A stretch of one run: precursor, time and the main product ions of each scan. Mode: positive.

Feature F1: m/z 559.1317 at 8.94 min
223.0679 6
224.0611 5
225.0440 6
227.0465 6
285.0068 4
286.0089 3
287.0086 11
299.0668 3
300.0612 5
301.0624 3
355.0683 5
356.0652 4
357.0706 11
358.0751 5
359.0649 3
559.1288 100

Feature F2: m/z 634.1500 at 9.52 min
223.0643 6
225.0596 9
300.0618 6
301.0535 6
355.0735 7
356.0738 7
357.0667 17
358.0627 6
361.0313 7
634.1522 100

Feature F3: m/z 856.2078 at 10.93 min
190.8969 12
225.0655 5
285.0103 8
299.0677 14
300.0621 8
301.0592 8
355.0731 24
356.0692 24
357.0697 28
358.0623 8
359.0329 8
359.0756 8
360.0269 9
361.0226 9
371.1010 7
372.1066 10
373.1014 12
417.0336 5
429.0936 6
430.0948 7
431.0792 8
856.2054 100

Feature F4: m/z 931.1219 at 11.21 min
475.2853 4
649.4151 3
707.4496 5
765.4929 3
931.1220 100

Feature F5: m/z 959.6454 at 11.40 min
418.2529 4
533.3298 4
649.4111 5
707.4680 5
823.5479 4
959.6405 100

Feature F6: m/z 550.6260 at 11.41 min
298.3430 5
550.6295 100

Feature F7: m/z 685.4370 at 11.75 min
685.4369 100

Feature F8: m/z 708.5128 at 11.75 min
439.2043 12
440.2061 4
495.2675 65
496.2709 22
551.3282 85
552.3340 36
553.3339 5
607.3916 100
608.3959 40
609.3928 8
663.4533 81
664.4567 46
665.4603 7

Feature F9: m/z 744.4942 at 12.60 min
728.8193 6
729.1638 6
729.4993 6
729.8160 5
744.4925 100

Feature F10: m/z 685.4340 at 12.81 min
343.2375 5
683.4365 9
685.4368 100

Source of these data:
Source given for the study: food metagenome
Acquired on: maXis
Preparation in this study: Ethanol extraction of food; C18 reversed-phase UHPLC, Bruker maXis Impact QTOF, positive polarity LC-MS/MS.
Material: Gumdrops
Extract: ethanol
Method: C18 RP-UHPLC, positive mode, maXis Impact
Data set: GFOP - Food - Plate23 candy complex
